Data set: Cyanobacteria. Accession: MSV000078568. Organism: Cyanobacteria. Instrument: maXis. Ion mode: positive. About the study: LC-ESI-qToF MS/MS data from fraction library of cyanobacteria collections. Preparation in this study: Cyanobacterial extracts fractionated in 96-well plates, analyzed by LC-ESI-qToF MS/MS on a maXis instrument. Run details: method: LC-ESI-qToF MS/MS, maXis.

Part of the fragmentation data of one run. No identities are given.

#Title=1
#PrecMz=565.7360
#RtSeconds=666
523.435|279
519.433|141
505.428|133
489.423|324
488.422|1000
460.427|210
430.916|138
362.924|181
303.267|394
277.178|393
271.226|121
255.153|194
254.145|119
253.216|429
253.139|591
239.162|199
235.206|298
226.951|195
225.219|118
223.129|124
208.142|571
124.050|142
//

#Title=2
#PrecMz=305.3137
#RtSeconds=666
303.192|1000
303.134|847
294.313|427
261.143|298
260.896|343
172.097|298
171.060|343
123.087|443
//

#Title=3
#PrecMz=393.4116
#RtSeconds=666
391.158|456
391.131|611
391.076|422
353.900|522
350.182|567
335.189|411
331.155|433
326.027|600
315.145|389
308.009|400
301.120|400
296.317|522
256.964|644
255.080|456
226.950|489
218.887|467
216.925|578
191.925|389
185.197|411
158.961|711
149.024|1000
129.988|389
//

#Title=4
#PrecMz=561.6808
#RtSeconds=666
559.554|359
559.378|296
559.327|184
558.548|266
488.420|1000
460.420|372
409.146|286
362.929|197
354.888|174
347.262|181
333.251|207
311.305|174
303.262|912
277.177|375
255.154|326
253.139|977
239.161|454
221.112|273
208.144|697
179.107|194
130.158|260
123.050|174
//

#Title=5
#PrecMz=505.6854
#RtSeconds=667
502.329|356
441.295|853
437.234|1000
411.257|403
388.854|333
373.206|325
371.164|543
370.881|333
347.176|349
322.244|364
320.861|698
300.986|356
300.960|349
257.044|364
254.137|325
243.943|426
235.209|698
232.979|651
225.115|372
189.127|341
155.107|341
151.129|318
//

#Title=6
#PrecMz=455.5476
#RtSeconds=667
453.791|490
453.263|617
453.216|392
413.274|461
408.438|461
393.211|373
386.162|383
365.213|392
365.130|383
346.224|412
345.216|1000
321.240|412
320.860|451
318.861|461
271.893|471
253.272|373
234.037|431
233.093|451
232.979|529
171.006|480
134.999|500
130.161|510
//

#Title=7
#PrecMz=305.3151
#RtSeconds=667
303.191|1000
303.143|506
279.052|554
237.143|554
121.098|590
//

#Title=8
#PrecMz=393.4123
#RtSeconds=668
391.310|464
391.281|797
391.238|476
391.191|1000
374.191|452
359.246|536
329.239|416
323.170|428
276.976|440
257.130|416
226.949|440
221.136|750
197.209|679
189.086|476
189.031|536
134.999|428
//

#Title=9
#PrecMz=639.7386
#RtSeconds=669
637.542|462
637.474|402
637.401|356
636.666|356
597.490|432
564.349|371
521.573|356
506.960|379
499.925|462
485.371|402
457.291|371
447.912|432
437.884|394
401.952|394
329.190|440
312.294|689
311.297|659
300.962|553
299.120|371
283.262|1000
176.016|424
159.117|356
//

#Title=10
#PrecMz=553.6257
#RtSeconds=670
553.627|61
551.629|56
551.423|42
551.352|146
551.254|25
550.623|67
500.289|57
499.288|61
498.283|340
497.280|1000
493.555|28
477.313|27
441.220|75
329.200|26
265.963|29
265.152|29
235.058|37
230.109|27
223.081|24
208.141|25
191.030|24
163.109|24
//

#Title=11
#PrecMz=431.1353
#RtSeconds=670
429.312|416
429.252|58
428.282|78
415.251|160
399.235|67
390.360|69
312.347|80
311.292|160
297.129|69
295.010|74
293.171|70
227.950|95
226.952|1000
196.096|78
177.113|67
158.968|102
153.053|65
149.024|80
108.076|87
90.975|76
//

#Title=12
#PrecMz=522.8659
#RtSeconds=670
521.345|587
520.842|460
520.642|476
520.578|1000
520.348|809
519.558|675
519.405|397
474.839|421
461.356|381
456.313|516
455.316|928
442.296|341
427.200|349
388.844|365
384.295|405
378.398|436
371.218|421
315.173|397
270.320|381
264.122|357
241.269|373
158.039|389
//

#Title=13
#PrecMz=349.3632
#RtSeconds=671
347.258|788
347.223|667
347.178|530
291.158|803
265.969|591
208.106|575
175.112|560
160.137|697
142.939|575
109.102|1000
//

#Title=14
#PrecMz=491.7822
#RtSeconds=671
489.408|624
489.333|337
489.305|343
488.835|494
475.309|287
455.317|315
451.793|270
419.232|242
352.905|242
321.823|281
301.142|242
287.143|247
270.980|253
270.320|343
268.307|253
242.283|489
240.274|1000
219.117|253
212.237|247
181.203|259
135.004|292
108.078|242
//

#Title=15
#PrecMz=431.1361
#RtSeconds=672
429.378|81
429.316|134
429.282|116
428.344|79
388.264|61
383.332|59
380.285|75
365.129|59
362.921|64
333.160|84
311.297|166
260.938|79
250.257|59
243.226|64
227.951|85
226.950|1000
178.091|81
159.969|65
158.963|171
155.139|67
153.055|81
149.026|146
//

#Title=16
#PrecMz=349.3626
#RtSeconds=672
347.254|732
347.173|1000
347.130|857
333.305|661
329.174|750
293.863|643
284.197|786
218.175|643
207.943|625
160.162|768
142.125|928
133.099|679
//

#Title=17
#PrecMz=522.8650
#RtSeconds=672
521.259|602
520.377|445
519.557|472
519.411|426
519.299|657
503.302|491
475.485|417
456.322|1000
415.480|407
395.202|417
391.091|602
338.930|417
318.946|445
312.203|445
311.289|407
298.344|417
270.312|435
263.127|463
227.206|398
185.893|417
184.888|417
158.964|398
//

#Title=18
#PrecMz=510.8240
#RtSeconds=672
508.580|1000
508.332|113
507.308|123
493.376|86
492.553|172
472.103|92
471.325|86
471.102|99
470.331|125
469.327|149
442.305|193
441.293|198
325.216|83
321.845|79
282.324|167
258.286|89
257.312|89
254.282|123
242.284|92
207.212|84
197.119|100
108.063|92
//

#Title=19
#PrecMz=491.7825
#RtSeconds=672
489.377|1000
489.328|230
489.282|159
488.431|152
488.380|978
488.330|162
475.342|139
455.310|240
449.356|178
418.368|165
389.264|149
357.148|162
348.679|165
315.028|162
307.196|155
273.112|152
241.074|133
240.267|146
226.949|136
184.889|146
155.142|194
137.097|146
//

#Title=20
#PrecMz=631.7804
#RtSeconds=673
629.593|401
628.562|401
598.542|443
587.695|311
565.600|500
499.018|439
488.537|354
431.016|613
363.007|760
351.267|255
319.224|552
295.015|358
275.226|764
261.207|429
238.207|387
237.202|1000
233.178|278
227.006|844
205.134|255
177.094|410
164.082|486
159.002|443
//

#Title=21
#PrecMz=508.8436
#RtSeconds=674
495.174|537
492.675|1000
471.226|583
469.436|861
466.503|482
465.502|704
441.416|861
438.330|463
336.213|500
334.337|528
253.272|991
236.264|528
217.245|445
206.928|435
201.001|454
181.994|518
175.999|454
135.149|445
123.149|482
116.078|815
115.102|472
110.128|518
//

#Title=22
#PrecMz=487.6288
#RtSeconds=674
485.405|1000
//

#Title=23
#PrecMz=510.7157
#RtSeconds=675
508.702|1000
508.451|127
507.912|68
507.447|83
471.464|86
471.219|64
470.446|88
469.437|259
466.516|58
465.502|130
462.271|72
441.399|198
329.267|72
271.292|76
253.275|110
236.266|96
235.261|95
195.218|120
178.168|58
172.157|80
147.155|59
137.163|60
//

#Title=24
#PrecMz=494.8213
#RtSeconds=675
492.656|459
463.388|185
456.423|391
456.250|240
455.419|1000
455.233|485
447.983|197
446.250|193
433.837|206
406.025|223
379.436|206
363.008|348
295.003|185
293.275|189
288.227|197
235.267|232
227.006|974
189.035|197
177.068|215
172.154|185
158.999|206
122.127|197
//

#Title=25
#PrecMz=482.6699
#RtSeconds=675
480.664|632
480.509|152
466.508|251
465.508|630
442.401|384
441.404|1000
256.324|199
254.286|162
253.276|974
236.265|164
235.262|890
225.278|326
217.244|274
213.235|302
207.262|192
195.221|335
177.204|211
155.140|138
151.155|143
122.127|297
109.128|227
95.110|230
//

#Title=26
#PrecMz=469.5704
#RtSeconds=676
466.535|378
466.326|297
454.360|220
434.266|211
428.324|225
423.361|239
338.239|258
315.181|225
286.035|215
280.120|230
269.041|230
268.956|211
265.964|957
264.916|230
234.038|254
226.954|407
215.049|215
189.015|258
180.177|211
172.115|1000
129.987|230
116.051|306
//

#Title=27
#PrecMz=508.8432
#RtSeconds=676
507.324|1000
506.568|180
498.255|143
492.542|233
469.330|241
466.325|124
459.289|138
451.785|122
442.301|124
441.298|257
439.822|130
439.151|233
437.243|124
371.169|339
282.315|188
279.194|175
258.284|119
256.299|122
254.282|164
233.198|119
215.089|132
119.001|135
//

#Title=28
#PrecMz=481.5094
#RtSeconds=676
479.246|145
478.797|211
478.484|142
465.391|178
446.368|172
443.355|148
442.344|172
442.302|307
441.297|1000
433.362|175
413.266|139
342.268|158
311.924|162
279.192|162
253.214|280
235.210|178
217.196|142
213.188|139
197.148|155
165.090|145
149.130|145
108.086|158
//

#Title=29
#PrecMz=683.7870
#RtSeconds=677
681.549|786
681.378|857
639.550|672
515.905|700
514.221|714
430.918|672
429.194|743
403.272|814
399.259|1000
330.208|714
297.291|871
293.134|686
279.206|686
248.125|672
243.938|986
226.955|657
215.031|714
151.129|1000
150.130|700
145.141|757
143.092|672
122.096|871
//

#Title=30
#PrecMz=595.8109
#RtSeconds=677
593.873|527
593.358|807
562.890|549
550.593|527
526.286|731
525.452|559
525.283|1000
497.322|591
440.286|613
374.916|516
294.799|516
282.314|506
254.282|850
237.177|506
235.177|591
226.954|979
219.079|495
187.146|516
185.892|527
142.935|591
136.111|527
130.156|484
//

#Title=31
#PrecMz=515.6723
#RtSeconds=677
513.414|69
512.322|80
477.321|78
475.371|72
475.093|62
473.457|66
473.120|161
472.397|56
471.826|63
445.241|61
381.290|89
379.920|112
243.942|160
242.921|108
239.154|60
238.113|126
237.110|1000
226.948|212
207.214|55
194.124|105
193.119|815
129.988|88
//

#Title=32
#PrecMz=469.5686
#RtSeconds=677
467.548|468
467.358|411
467.316|626
466.533|411
466.317|677
454.431|285
454.391|361
428.134|310
427.284|418
375.323|279
267.154|259
265.960|1000
253.216|329
236.209|279
235.202|481
226.954|810
201.120|253
172.113|747
141.147|279
129.991|405
122.908|291
116.049|374
//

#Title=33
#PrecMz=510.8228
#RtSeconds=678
508.580|1000
508.329|83
507.847|101
507.542|79
471.099|121
470.329|195
469.332|329
442.298|152
441.295|162
373.164|91
283.322|104
279.198|140
257.108|98
254.283|124
237.107|193
219.046|86
215.124|132
197.123|134
193.119|117
179.182|102
147.119|81
127.114|114
//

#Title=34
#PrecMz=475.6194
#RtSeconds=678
474.103|458
473.345|220
473.273|120
473.104|1000
472.354|118
454.448|123
441.346|130
441.275|141
405.308|120
347.225|118
337.189|115
275.943|138
270.995|128
235.091|148
184.883|136
177.108|130
174.108|115
172.121|118
141.130|123
141.092|166
134.994|171
116.048|125
//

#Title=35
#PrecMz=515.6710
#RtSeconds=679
512.566|265
485.283|204
476.404|135
473.097|154
472.370|125
472.113|127
430.906|199
381.288|125
379.913|159
378.892|215
362.917|122
311.932|435
269.255|143
243.934|332
242.925|252
238.115|239
237.108|719
232.126|130
226.948|531
202.052|154
193.119|1000
158.965|170
//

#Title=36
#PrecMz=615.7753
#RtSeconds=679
613.553|374
613.445|771
613.340|778
572.587|420
570.062|420
494.547|389
481.255|573
411.147|405
341.244|534
339.194|412
322.169|374
312.054|351
305.253|351
304.270|580
279.193|527
253.216|412
235.130|1000
229.156|366
227.023|389
226.948|573
216.916|351
173.072|359
//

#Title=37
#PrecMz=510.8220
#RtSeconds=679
509.266|128
508.578|1000
508.329|177
507.367|71
494.567|97
492.551|94
471.335|71
471.110|120
470.326|96
469.326|327
442.960|92
442.307|174
441.293|380
439.224|73
424.383|80
286.308|94
282.311|96
265.962|76
254.278|105
253.180|82
205.114|66
193.116|113
//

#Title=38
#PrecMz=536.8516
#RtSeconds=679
535.320|838
534.589|703
507.559|568
505.316|594
496.837|581
492.548|784
469.333|1000
467.217|716
449.107|621
388.259|743
336.819|648
285.315|716
285.287|743
284.290|770
265.955|959
261.146|716
245.197|743
226.947|918
223.126|621
170.057|662
117.092|743
108.078|689
//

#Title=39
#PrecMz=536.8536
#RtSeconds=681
535.321|600
534.336|500
506.297|417
469.375|500
469.330|1000
469.207|491
460.243|375
455.225|383
321.231|358
303.272|642
284.297|858
282.311|433
279.195|358
265.963|733
261.140|425
255.290|483
254.277|392
244.942|392
237.075|408
191.088|367
170.080|442
104.111|367
//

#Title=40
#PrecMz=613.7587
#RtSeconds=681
611.927|579
611.882|359
611.446|683
610.913|338
610.650|510
595.380|345
492.555|345
481.272|379
465.401|359
453.279|372
357.240|579
339.203|366
319.260|469
311.012|352
283.255|517
281.250|559
279.192|1000
277.217|331
259.167|324
221.121|331
139.077|469
121.104|324
//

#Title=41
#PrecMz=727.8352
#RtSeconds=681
725.552|516
725.456|566
686.437|525
685.429|730
658.368|418
650.920|385
625.649|402
592.888|402
592.812|402
547.355|484
453.156|410
444.310|459
317.221|402
273.148|410
265.958|377
250.944|402
247.123|377
226.947|639
217.084|451
178.107|484
171.083|393
158.961|1000
//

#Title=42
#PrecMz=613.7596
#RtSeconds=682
611.925|576
611.571|283
611.419|820
610.577|351
610.361|273
581.842|278
571.475|327
567.373|351
515.376|366
474.978|268
371.184|376
360.193|273
358.236|302
357.236|429
340.199|351
339.118|273
284.264|380
281.249|341
280.193|268
279.194|1000
243.937|414
207.100|297
//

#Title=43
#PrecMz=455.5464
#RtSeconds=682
453.381|506
453.232|1000
452.517|904
452.369|446
420.247|530
408.454|494
389.108|422
385.193|542
321.231|542
315.156|422
311.188|446
306.165|518
300.165|542
254.242|494
236.987|482
235.156|723
212.231|518
184.975|482
184.891|494
182.921|422
165.087|518
156.142|542
//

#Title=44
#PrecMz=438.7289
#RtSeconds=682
437.181|863
437.139|548
399.366|589
397.234|671
395.321|589
391.029|562
371.162|1000
363.220|534
343.874|685
343.144|726
322.871|781
317.931|617
317.154|754
300.986|589
300.959|644
235.956|562
217.110|576
215.259|617
197.223|562
175.015|905
174.158|671
132.984|562
//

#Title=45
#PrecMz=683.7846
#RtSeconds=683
681.565|1000
681.519|543
680.492|638
680.450|664
663.451|457
552.334|440
521.582|742
479.873|405
455.310|405
367.197|414
362.930|414
355.215|422
319.255|414
289.171|457
269.152|535
237.097|405
226.947|853
198.956|431
161.060|457
151.134|405
150.130|552
134.069|500
//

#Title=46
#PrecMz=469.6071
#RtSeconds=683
467.812|314
467.394|308
467.324|285
467.249|424
466.831|581
466.534|1000
466.315|296
436.353|366
428.278|314
405.376|279
340.158|296
338.341|325
265.959|750
238.057|372
235.235|331
226.950|273
200.959|279
175.017|273
172.118|465
133.083|343
128.146|296
116.053|494
//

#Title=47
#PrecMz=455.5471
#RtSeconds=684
453.524|329
453.300|343
452.518|1000
417.299|287
413.266|448
400.735|245
395.273|259
391.206|252
389.184|336
385.176|462
372.331|259
371.161|287
357.336|273
348.264|308
343.022|280
329.135|364
317.899|357
304.156|252
289.095|336
185.888|280
184.886|273
141.135|462
//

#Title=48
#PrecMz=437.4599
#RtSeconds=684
435.913|552
435.213|612
435.134|657
390.179|552
372.173|552
371.162|940
355.181|717
353.148|806
340.198|537
323.228|627
321.873|582
300.971|567
292.930|552
226.958|1000
197.821|582
187.053|582
172.113|687
149.025|672
123.034|657
//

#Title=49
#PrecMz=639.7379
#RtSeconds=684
637.450|753
637.385|646
636.495|400
631.986|408
598.487|400
597.482|1000
570.311|484
559.854|439
437.869|415
357.242|408
350.357|415
338.231|408
317.211|607
317.185|446
316.198|392
283.258|492
256.232|392
247.130|838
229.082|423
207.100|685
165.133|392
158.964|439
//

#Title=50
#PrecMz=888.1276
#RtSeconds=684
885.542|89
885.320|51
883.600|57
549.303|51
500.125|47
469.371|163
442.298|248
441.295|1000
439.242|47
438.507|56
429.372|290
276.880|47
275.204|55
253.171|50
233.160|51
228.955|50
205.166|48
200.951|49
191.110|51
173.096|47
165.089|66
160.969|48
//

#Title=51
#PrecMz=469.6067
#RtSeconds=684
467.538|800
467.355|736
467.304|682
466.823|455
421.159|518
405.231|427
405.131|436
397.165|409
395.160|755
373.217|418
329.170|427
286.045|455
283.178|427
265.958|709
226.949|1000
200.952|846
173.115|436
172.113|727
158.961|445
151.155|500
129.984|436
103.981|473
//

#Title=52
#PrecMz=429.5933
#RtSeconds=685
427.279|243
411.361|201
401.335|95
362.917|95
359.290|96
233.150|96
226.951|1000
219.137|161
205.120|395
203.106|105
191.142|91
191.103|205
177.090|274
166.092|151
165.091|981
164.113|139
163.111|187
159.121|88
158.962|237
151.072|100
149.094|175
137.092|91
//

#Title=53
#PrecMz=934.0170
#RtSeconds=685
902.512|253
901.506|190
635.289|185
609.280|187
607.287|577
606.283|535
593.271|270
575.269|217
548.276|380
533.252|175
521.246|377
520.241|1000
519.238|477
492.357|231
492.261|472
491.350|202
469.360|314
461.235|185
390.391|173
362.921|182
242.923|163
226.948|316
//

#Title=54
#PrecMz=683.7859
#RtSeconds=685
681.372|322
680.523|368
617.321|316
614.364|428
613.430|480
467.342|329
372.165|395
369.223|546
362.207|362
358.212|362
297.283|316
289.177|322
278.182|1000
277.177|592
214.156|342
202.077|322
195.060|303
175.038|349
158.963|309
150.125|474
131.006|342
99.088|388
//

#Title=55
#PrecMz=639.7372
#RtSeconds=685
637.517|363
637.482|449
637.380|248
597.482|859
565.624|239
471.098|278
317.207|269
315.197|231
311.292|256
287.162|547
284.327|231
283.260|722
270.982|235
265.965|231
218.928|235
216.003|256
207.142|248
207.096|1000
206.173|243
177.123|231
135.117|427
122.095|222
//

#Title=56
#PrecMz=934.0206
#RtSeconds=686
915.539|161
901.513|194
635.292|139
607.288|278
606.283|275
593.277|141
578.277|182
548.275|262
547.261|156
522.248|123
520.246|1000
519.237|637
515.249|174
505.228|205
492.252|179
491.351|188
470.365|128
469.367|297
469.322|205
460.225|456
294.936|152
226.951|297
//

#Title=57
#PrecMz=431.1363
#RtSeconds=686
429.367|760
429.320|164
429.290|189
429.205|95
415.255|99
362.931|181
311.292|164
292.983|111
274.194|107
262.198|90
227.953|183
226.950|1000
222.139|97
205.126|88
189.125|99
165.089|284
158.963|460
150.125|97
149.099|120
149.021|88
131.081|90
60.943|132
//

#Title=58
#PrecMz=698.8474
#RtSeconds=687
697.145|318
696.649|610
696.591|338
695.530|395
634.882|502
566.891|656
539.373|251
499.915|277
498.898|385
466.559|262
430.910|872
375.276|267
351.176|251
346.205|477
345.209|395
317.210|256
311.291|615
265.962|385
226.950|1000
207.134|251
158.964|374
129.993|338
//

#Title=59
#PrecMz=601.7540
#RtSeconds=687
599.427|1000
599.340|232
598.910|256
598.832|161
584.287|167
558.548|208
427.965|149
402.952|149
401.952|164
373.233|271
362.923|506
345.229|158
331.187|417
288.131|149
280.170|149
275.166|146
265.995|187
241.204|143
226.951|747
177.161|152
158.961|194
150.128|146
//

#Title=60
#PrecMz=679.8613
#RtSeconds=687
677.490|168
661.460|108
633.517|82
498.893|85
399.225|87
371.235|79
370.220|81
369.226|116
368.211|120
367.206|262
351.217|141
289.172|113
279.179|112
278.184|404
277.176|1000
249.149|120
226.949|242
208.141|135
195.086|89
137.052|105
130.157|128
116.053|101
//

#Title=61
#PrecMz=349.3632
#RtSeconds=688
347.306|726
347.258|1000
347.194|824
332.184|706
307.259|765
282.953|608
236.063|765
197.209|843
196.121|686
176.151|765
158.966|824
156.134|726
//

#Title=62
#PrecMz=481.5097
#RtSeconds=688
479.559|98
479.374|502
479.254|112
464.447|88
443.308|144
442.301|269
441.296|717
394.965|81
348.208|81
343.148|112
275.167|106
257.268|92
256.273|102
253.173|152
252.164|196
251.163|1000
241.179|108
239.258|106
225.234|85
187.059|85
140.137|79
118.128|88
//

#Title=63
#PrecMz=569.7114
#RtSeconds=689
567.495|145
566.623|201
510.552|222
430.912|445
362.926|603
340.235|142
313.214|164
302.184|147
294.940|209
280.196|289
279.192|952
274.972|139
268.310|147
243.940|142
236.136|158
233.113|142
227.966|142
226.948|1000
175.117|174
158.964|233
141.017|147
90.979|147
//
